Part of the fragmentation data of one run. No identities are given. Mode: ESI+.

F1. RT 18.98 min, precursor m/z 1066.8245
82.914 <5.5> 200.970 <7.3> 214.813 <6.6> 243.265 <6.2> 255.219 <7.6> 283.260 <100.0> 284.264 <42.5> 309.276 <52.1> 310.282 <21.7> 341.901 <7.0>

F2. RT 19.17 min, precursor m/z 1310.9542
92.036 <11.4> 95.085 <20.3> 307.261 <22.2> 309.277 <100.0> 310.279 <9.7> 1000.295 <6.8>

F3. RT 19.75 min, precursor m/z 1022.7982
81.069 <7.0> 116.908 <5.7> 216.060 <6.3> 283.261 <100.0> 284.264 <12.0> 296.350 <6.4> 309.276 <78.9> 310.280 <8.1> 680.658 <6.9> 887.138 <7.3>

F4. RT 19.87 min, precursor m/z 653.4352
59.061 <12.2> 119.085 <100.0> 120.088 <10.7>

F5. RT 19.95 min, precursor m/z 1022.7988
95.085 <7.8> 110.128 <6.0> 198.168 <7.1> 239.161 <6.8> 283.260 <100.0> 284.265 <13.8> 309.275 <63.1> 411.071 <6.7> 662.885 <6.4> 800.770 <8.0>

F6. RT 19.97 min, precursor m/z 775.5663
109.875 <3.9> 124.086 <66.4> 285.010 <9.4> 309.275 <100.0> 310.279 <15.3> 429.104 <7.8> 457.201 <8.9> 525.736 <8.9> 558.761 <8.8>

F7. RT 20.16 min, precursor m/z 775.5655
124.086 <63.6> 125.876 <3.7> 209.844 <3.9> 309.275 <100.0> 310.279 <12.7> 320.882 <5.4>

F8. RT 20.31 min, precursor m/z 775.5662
124.086 <60.6> 133.084 <4.8> 201.153 <5.3> 295.943 <6.0> 309.275 <100.0> 310.280 <27.7> 337.754 <6.2> 425.434 <5.6> 476.170 <6.5> 639.226 <8.3>

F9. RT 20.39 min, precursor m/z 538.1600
73.047 <8.9> 91.057 <46.6> 149.044 <9.9> 167.054 <67.1> 225.041 <9.2> 239.093 <12.2> 299.059 <100.0> 300.059 <37.9> 301.056 <25.8> 344.973 <22.2>

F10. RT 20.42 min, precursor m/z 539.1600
73.047 <19.1> 91.057 <80.2> 149.043 <14.6> 167.054 <100.0> 168.054 <20.5> 299.059 <87.0> 300.059 <86.3> 301.057 <57.6> 344.973 <14.5> 345.974 <19.8>

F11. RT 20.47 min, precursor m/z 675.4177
61.956 <5.9> 83.987 <6.2> 92.037 <44.3> 99.887 <6.3> 101.931 <7.2> 119.085 <8.4> 389.472 <7.5> 469.383 <6.9> 475.824 <8.6> 675.416 <100.0>

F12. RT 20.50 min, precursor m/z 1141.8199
107.088 <4.6> 310.280 <6.3> 380.892 <5.0> 457.852 <4.6> 596.123 <5.0> 646.975 <5.2> 780.519 <4.7> 1102.804 <5.8> 1139.805 <64.0> 1141.819 <100.0>

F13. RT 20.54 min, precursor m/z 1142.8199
85.964 <7.1> 88.118 <6.6> 92.872 <6.8> 115.937 <6.9> 166.209 <6.7> 1139.798 <30.4> 1140.805 <94.6> 1142.825 <100.0>

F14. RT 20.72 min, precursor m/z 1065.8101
81.070 <8.3> 89.091 <3.7> 95.086 <5.9> 283.261 <100.0> 284.263 <16.4> 309.276 <56.4> 310.279 <6.1>

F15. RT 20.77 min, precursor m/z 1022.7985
92.046 <11.7> 96.998 <5.9> 109.100 <8.0> 129.882 <5.6> 281.245 <8.8> 283.260 <92.9> 284.263 <11.1> 309.276 <100.0> 310.277 <10.0> 379.142 <6.3>

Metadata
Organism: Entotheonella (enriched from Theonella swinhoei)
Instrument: Q Exactive
Study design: Extracts of the marine sponge Theonella swinhoei (yellow chemotype) were compared with extracts of Entotheonella-enriched cell fractions obtained by differential centrifugation. The aim was to show which sponge natural products are associated with the Entotheonella symbiont.
Study: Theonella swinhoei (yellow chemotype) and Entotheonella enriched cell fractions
